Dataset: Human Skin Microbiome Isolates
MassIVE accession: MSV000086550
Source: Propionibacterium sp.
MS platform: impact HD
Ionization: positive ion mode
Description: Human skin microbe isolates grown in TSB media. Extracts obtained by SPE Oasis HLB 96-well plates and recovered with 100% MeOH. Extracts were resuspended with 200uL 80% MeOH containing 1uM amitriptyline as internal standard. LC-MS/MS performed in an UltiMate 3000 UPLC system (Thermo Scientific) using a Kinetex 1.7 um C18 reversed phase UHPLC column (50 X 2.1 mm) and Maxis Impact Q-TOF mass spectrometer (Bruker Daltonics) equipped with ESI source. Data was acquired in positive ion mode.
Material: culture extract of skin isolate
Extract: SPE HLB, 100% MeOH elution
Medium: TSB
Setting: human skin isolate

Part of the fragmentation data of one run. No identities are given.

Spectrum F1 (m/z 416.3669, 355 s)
70.0308[4]
88.0444[4]
114.0647[9]
132.0768[53]
133.0795[10]
150.0894[10]
251.0311[6]
283.2489[4]
307.0937[4]
311.2844[100]
312.2853[25]
416.3704[25]

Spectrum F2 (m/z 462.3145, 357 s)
223.0426[2]
333.1547[3]
350.1870[17]
351.1855[5]
459.3501[3]
462.3136[100]

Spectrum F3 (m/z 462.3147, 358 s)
333.1550[2]
350.1844[16]
351.1837[4]
459.3508[5]
462.3133[100]

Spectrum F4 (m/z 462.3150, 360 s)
171.1156[4]
350.1822[12]
351.1851[3]
459.3029[5]
459.3474[13]
460.3095[3]
460.3510[4]
462.3134[100]

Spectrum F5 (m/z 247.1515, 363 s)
70.0329[5]
98.0293[5]
106.0374[5]
107.0319[9]
120.0551[9]
124.0608[100]
148.0632[33]
154.0506[13]

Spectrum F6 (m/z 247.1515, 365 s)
103.0273[7]
107.0328[8]
120.0547[27]
124.0616[100]
148.0633[38]
149.0706[6]
154.0520[13]
165.0903[13]

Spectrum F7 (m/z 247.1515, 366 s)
83.0287[5]
107.0322[5]
120.0556[12]
124.0615[100]
125.0648[10]
148.0627[22]
154.0511[14]
165.0935[7]
172.0909[5]

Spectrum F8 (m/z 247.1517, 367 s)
83.0295[7]
107.0326[9]
120.0563[12]
124.0610[100]
148.0631[19]
154.0524[5]
172.0912[5]

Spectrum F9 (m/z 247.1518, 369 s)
107.0318[8]
120.0552[20]
124.0609[100]
125.0653[5]
148.0640[28]
153.0417[5]
154.0471[6]
165.0897[10]
172.0913[5]

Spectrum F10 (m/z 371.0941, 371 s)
73.0135[4]
169.0172[4]
225.0301[3]
250.9539[4]
266.9858[12]
267.9903[4]
268.9662[6]
269.9709[5]
281.0384[4]
283.2520[4]
284.9976[26]
285.9915[7]
299.0465[10]
324.3160[7]
368.4168[100]
369.4193[37]

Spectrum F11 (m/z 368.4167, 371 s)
73.0148[3]
91.0270[3]
225.0274[3]
266.9854[7]
267.9910[3]
268.9641[5]
269.9643[4]
281.0345[3]
283.0141[3]
284.0198[4]
284.9961[14]
286.0016[4]
299.0488[12]
300.0511[5]
303.0052[3]
324.3242[3]
368.4161[100]

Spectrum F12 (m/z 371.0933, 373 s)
73.0145[10]
149.0288[4]
167.0310[4]
266.9863[19]
268.9633[6]
269.9602[3]
283.0190[7]
284.9972[30]
285.9978[8]
286.9987[5]
299.0532[12]
300.0529[5]
301.0486[5]
301.1990[4]
303.0088[4]
368.4171[100]
369.1433[4]
369.4202[48]

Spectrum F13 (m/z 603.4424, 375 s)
86.0652[2]
128.9268[2]
215.1111[3]
301.2111[2]
311.2827[4]
519.2501[5]
520.2646[5]
558.0091[2]
601.4363[3]
603.4440[100]

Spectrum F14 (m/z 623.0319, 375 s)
125.9651[6]
204.9557[4]
269.9229[5]
287.9348[5]
289.9316[8]
291.9282[6]
311.9372[4]
329.9486[4]
331.9431[13]
333.9385[4]
349.9547[4]
351.9516[11]
353.9444[5]
373.9578[5]
393.9632[24]
395.9590[4]
413.9711[16]
415.9671[16]
455.9828[22]
457.9792[8]
475.9896[25]
477.9858[40]
540.0037[100]
541.0064[8]
558.0157[32]
623.0314[81]

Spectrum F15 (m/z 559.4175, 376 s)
301.1993[3]
557.3812[3]
559.4162[100]

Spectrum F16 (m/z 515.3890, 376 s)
184.8698[2]
228.2159[3]
256.2479[12]
257.2541[3]
283.2494[9]
284.2522[3]
512.4988[8]
513.2393[2]
513.5016[3]
515.3892[100]

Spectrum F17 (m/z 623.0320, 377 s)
245.9217[4]
269.9227[6]
274.9185[4]
287.9356[5]
289.9316[8]
290.9149[5]
291.9273[4]
311.9367[4]
329.9474[4]
331.9443[14]
333.9399[5]
351.9516[11]
353.9479[6]
373.9567[5]
391.9667[4]
393.9637[27]
395.9598[4]
413.9703[17]
415.9668[16]
455.9821[20]
457.9808[7]
475.9902[26]
477.9854[40]
478.9850[4]
540.0037[100]
541.0084[9]
558.0144[35]
623.0316[82]

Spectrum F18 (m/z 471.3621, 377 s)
102.0624[2]
170.9943[2]
186.9743[2]
251.0320[19]
307.0971[28]
311.2823[13]
312.2839[4]
328.3143[3]
363.1636[14]
368.3446[16]
369.3480[9]
370.3523[2]
468.4378[11]
469.2493[2]
469.3053[8]
469.4428[3]
471.3614[100]

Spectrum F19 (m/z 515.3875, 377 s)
102.0616[5]
228.2181[4]
256.2512[30]
257.2558[6]
283.2503[43]
311.2825[5]
368.3481[7]
512.4984[16]
513.5082[10]
515.3869[100]

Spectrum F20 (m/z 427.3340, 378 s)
154.9962[4]
309.2646[3]
311.2842[43]
312.2858[7]
389.1992[3]
427.3327[100]

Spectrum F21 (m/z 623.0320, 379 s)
125.9657[5]
204.9563[4]
269.9239[4]
274.9181[4]
287.9343[6]
289.9313[8]
290.9164[4]
291.9283[5]
329.9469[4]
331.9443[14]
333.9411[5]
351.9515[10]
352.9383[4]
353.9454[4]
373.9560[5]
391.9692[4]
393.9637[26]
395.9599[5]
413.9701[15]
415.9660[15]
455.9825[23]
457.9789[7]
475.9897[25]
477.9853[37]
540.0044[100]
541.0084[9]
558.0157[34]
623.0314[79]

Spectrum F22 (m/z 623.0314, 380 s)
287.9372[4]
289.9316[8]
290.9157[4]
291.9264[4]
311.9347[4]
329.9460[5]
331.9424[12]
333.9377[4]
349.9568[4]
351.9514[10]
353.9468[4]
373.9534[4]
393.9626[21]
395.9585[4]
413.9702[15]
415.9667[16]
455.9808[21]
457.9785[7]
475.9899[22]
477.9850[43]
478.9863[5]
540.0041[100]
541.0084[9]
558.0151[31]
623.0319[86]

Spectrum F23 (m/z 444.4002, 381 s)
311.2830[100]
312.2875[26]
313.2881[2]
325.2994[10]
444.3998[8]

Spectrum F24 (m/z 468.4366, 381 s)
83.0542[5]
85.0352[8]
102.0621[20]
123.0912[5]
179.0491[8]
184.1494[4]
311.2845[51]
312.2854[21]
328.3092[19]
329.3083[6]
368.3432[100]
369.3465[27]
370.3540[4]
466.3165[9]
468.4366[40]

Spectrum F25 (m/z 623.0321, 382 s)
125.9659[4]
269.9242[6]
274.9197[3]
287.9356[5]
289.9291[8]
290.9155[5]
291.9263[5]
309.9389[3]
311.9379[4]
329.9472[4]
331.9438[13]
333.9405[4]
351.9514[10]
353.9468[5]
373.9567[5]
391.9683[4]
393.9631[27]
395.9582[4]
413.9711[16]
415.9678[13]
455.9822[21]
457.9781[6]
475.9904[23]
477.9854[39]
540.0040[100]
541.0046[9]
558.0151[31]
623.0320[77]

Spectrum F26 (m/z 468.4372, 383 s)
85.0350[6]
102.0615[36]
123.0899[7]
172.9638[5]
311.2827[75]
312.2864[22]
313.2885[5]
328.3107[17]
368.3448[100]
369.3456[16]
370.3433[5]
466.3226[5]
468.4374[27]

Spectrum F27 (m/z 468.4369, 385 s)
102.0632[18]
104.9638[6]
311.2815[54]
312.2870[20]
328.3185[9]
368.3454[100]
369.3451[27]
465.2348[6]
465.2815[6]
468.4412[26]

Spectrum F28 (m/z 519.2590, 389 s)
184.8692[4]
237.0994[3]
516.3252[4]
516.3755[3]
517.3243[4]
517.3711[5]
519.2580[100]

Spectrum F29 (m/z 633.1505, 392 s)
73.0147[2]
184.8698[2]
200.9307[2]
211.1273[2]
299.0448[2]
301.0515[2]
356.0535[2]
357.0620[4]
361.0216[2]
373.0811[2]
630.4235[2]
631.4557[7]
633.1494[100]

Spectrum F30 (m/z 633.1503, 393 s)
128.9283[1]
223.0467[1]
225.0412[1]
226.0300[1]
267.9823[1]
283.0360[1]
285.0067[2]
285.9952[2]
286.9955[2]
299.0519[1]
300.0468[1]
301.0423[1]
343.0056[1]
355.0638[2]
356.0584[1]
357.0587[3]
358.0565[2]
360.0217[1]
361.0243[1]
631.2954[1]
631.4584[5]
633.1495[100]

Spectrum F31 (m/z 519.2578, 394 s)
131.0584[2]
159.0986[3]
172.9604[2]
184.8687[3]
252.8584[4]
516.3611[4]
516.4159[2]
517.3176[2]
517.3702[5]
517.4146[6]
519.2582[100]

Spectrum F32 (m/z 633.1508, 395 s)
147.0556[1]
197.0585[1]
223.0467[2]
224.0449[1]
226.0290[2]
227.0222[2]
239.0782[1]
267.9858[1]
268.9858[1]
284.9960[3]
285.9925[2]
286.9951[2]
287.9955[1]
299.0495[2]
300.0507[1]
301.0468[4]
302.0435[1]
329.2332[15]
330.2337[3]
355.0625[5]
356.0591[2]
357.0581[7]
358.0606[2]
361.0170[2]
362.0224[1]
630.5045[1]
631.4726[5]
633.1491[100]

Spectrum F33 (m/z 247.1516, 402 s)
83.0298[5]
98.0340[4]
107.0329[6]
120.0575[4]
124.0610[100]
148.0634[24]
154.0511[4]
165.0923[13]

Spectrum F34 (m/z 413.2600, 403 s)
170.9856[15]
184.8688[7]
188.9960[31]
301.1300[63]
302.1332[11]
311.2845[5]
411.1943[7]
413.2599[100]

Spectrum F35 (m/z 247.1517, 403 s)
83.0293[6]
107.0331[16]
120.0528[9]
124.0610[100]
125.0653[5]
148.0642[23]
165.0909[9]

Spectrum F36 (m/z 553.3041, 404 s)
183.1271[2]
184.8689[2]
229.1411[4]
244.1088[2]
282.2654[2]
283.2452[2]
298.3367[4]
414.2690[3]
550.6271[83]
551.3457[2]
551.6289[46]
553.3023[100]

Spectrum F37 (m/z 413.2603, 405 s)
104.9642[3]
170.9843[9]
184.8692[6]
188.9962[43]
190.0029[6]
279.1416[3]
301.1289[79]
302.1351[7]
303.1408[3]
311.2818[4]
411.3293[7]
413.2583[100]

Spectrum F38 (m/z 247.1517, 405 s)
107.0332[9]
120.0549[6]
124.0612[100]
125.0616[3]
148.0640[32]
154.0524[3]
165.0905[11]

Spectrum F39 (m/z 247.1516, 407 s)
83.0312[3]
107.0319[5]
120.0533[3]
121.0566[3]
124.0609[100]
125.0636[4]
148.0630[23]
154.0495[7]
165.0897[10]
189.0910[2]

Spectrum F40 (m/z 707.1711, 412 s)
181.0654[1]
184.8697[2]
286.9944[1]
300.0543[1]
302.0512[1]
311.2636[1]
355.0594[2]
356.0582[2]
359.0168[1]
361.0164[2]
421.2858[1]
430.0814[1]
431.0819[1]
495.2581[2]
551.3158[1]
607.3899[2]
663.4525[1]
703.4769[1]
703.5585[1]
704.5001[1]
704.6342[1]
705.3878[2]
705.4991[2]
705.5341[2]
707.1695[100]

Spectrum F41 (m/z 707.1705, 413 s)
200.9302[1]
226.0270[1]
284.9930[1]
299.0502[1]
301.0467[1]
355.0672[2]
356.0612[1]
357.0631[2]
360.0276[1]
361.0220[1]
431.0805[1]
495.2604[1]
551.3243[2]
607.3971[1]
663.4550[1]
664.4633[1]
704.2774[1]
704.5352[1]
705.2861[1]
705.3684[1]
705.4385[1]
705.5138[2]
707.1697[100]

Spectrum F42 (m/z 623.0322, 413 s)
125.9661[4]
269.9251[7]
287.9373[4]
289.9326[8]
290.9142[4]
291.9257[5]
311.9361[4]
331.9432[11]
351.9513[8]
393.9636[29]
395.9583[5]
413.9714[17]
415.9655[14]
455.9838[20]
457.9787[6]
475.9896[23]
477.9856[42]
478.9846[4]
493.9997[4]
540.0039[100]
541.0060[10]
558.0139[37]
623.0317[85]

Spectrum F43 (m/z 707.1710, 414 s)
184.8700[1]
200.9370[1]
223.0469[1]
285.9974[1]
299.0487[2]
300.0504[1]
301.0475[1]
355.0576[1]
356.0600[1]
357.0583[2]
358.0650[1]
359.0225[1]
361.0164[1]
439.1956[1]
495.2611[1]
551.3255[1]
607.3865[1]
608.3916[1]
663.4507[1]
704.5412[1]
705.3955[1]
705.4537[1]
705.5265[1]
707.1710[100]

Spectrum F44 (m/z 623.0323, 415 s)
125.9660[6]
269.9255[5]
274.9173[4]
287.9349[6]
289.9319[8]
290.9140[6]
291.9276[4]
309.9428[5]
331.9451[14]
333.9387[4]
351.9496[7]
352.9361[4]
353.9450[6]
373.9569[5]
393.9643[23]
395.9610[5]
413.9713[18]
415.9671[15]
455.9834[21]
457.9802[6]
475.9898[27]
477.9856[44]
478.9830[4]
540.0038[100]
541.0070[9]
558.0157[33]
623.0314[98]

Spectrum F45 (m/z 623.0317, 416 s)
245.9230[4]
269.9215[4]
287.9349[4]
289.9319[6]
290.9166[4]
291.9266[5]
329.9485[5]
331.9440[16]
333.9388[5]
351.9513[10]
352.9342[4]
353.9452[5]
371.9597[4]
373.9552[5]
393.9628[25]
395.9558[4]
413.9689[14]
415.9663[14]
416.9493[4]
455.9838[20]
457.9784[5]
475.9893[25]
477.9855[39]
478.9818[4]
540.0035[100]
541.0063[9]
558.0165[31]
623.0312[81]

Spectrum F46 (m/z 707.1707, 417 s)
184.8665[5]
214.9480[5]
495.2624[26]
519.2572[6]
551.3267[16]
552.3281[5]
607.3936[16]
663.4535[11]
664.4557[5]
703.5369[7]
704.5536[6]
705.3709[9]
705.5062[7]
705.5659[6]
707.1678[100]

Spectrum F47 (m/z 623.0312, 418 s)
269.9246[4]
287.9325[4]
289.9303[7]
290.9158[5]
291.9282[5]
309.9416[4]
311.9377[4]
329.9459[4]
331.9431[15]
333.9400[5]
351.9503[9]
352.9344[3]
373.9573[4]
391.9676[4]
393.9635[27]
411.9748[4]
413.9689[12]
415.9658[14]
455.9834[23]
457.9806[7]
475.9903[23]
477.9843[37]
478.9847[5]
540.0044[100]
541.0057[8]
558.0154[32]
559.0138[4]
623.0319[76]

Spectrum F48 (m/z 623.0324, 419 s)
125.9656[6]
269.9215[6]
274.9214[4]
287.9354[5]
289.9315[10]
290.9145[6]
291.9259[5]
311.9364[6]
329.9463[6]
331.9430[14]
333.9390[5]
349.9550[4]
351.9501[11]
353.9461[5]
373.9595[4]
393.9632[26]
395.9592[4]
413.9710[17]
415.9693[13]
455.9830[20]
457.9792[8]
475.9907[26]
477.9854[42]
540.0032[100]
541.0082[10]
558.0145[32]
559.0200[4]
623.0300[81]

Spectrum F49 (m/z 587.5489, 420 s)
184.8680[1]
199.1154[2]
413.9711[2]
437.1841[2]
519.2583[32]
520.2629[13]
521.2625[3]
529.4081[2]
558.0131[3]
579.9230[1]
584.3718[2]
585.3559[2]
585.4521[6]
585.5359[2]
587.5473[100]

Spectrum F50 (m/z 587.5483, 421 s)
171.0408[2]
172.9561[2]
184.8684[2]
186.9753[2]
242.8285[2]
437.1961[1]
441.2960[1]
519.2556[24]
520.2590[12]
558.0143[2]
585.3370[1]
585.4716[2]
587.5471[100]

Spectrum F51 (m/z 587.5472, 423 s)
90.9472[1]
123.0142[1]
171.0444[1]
172.9582[1]
184.8698[1]
186.9744[1]
497.2799[1]
519.2586[22]
520.2639[8]
521.2539[2]
558.0078[2]
585.3895[1]
585.4245[2]
585.4750[2]
587.5480[100]
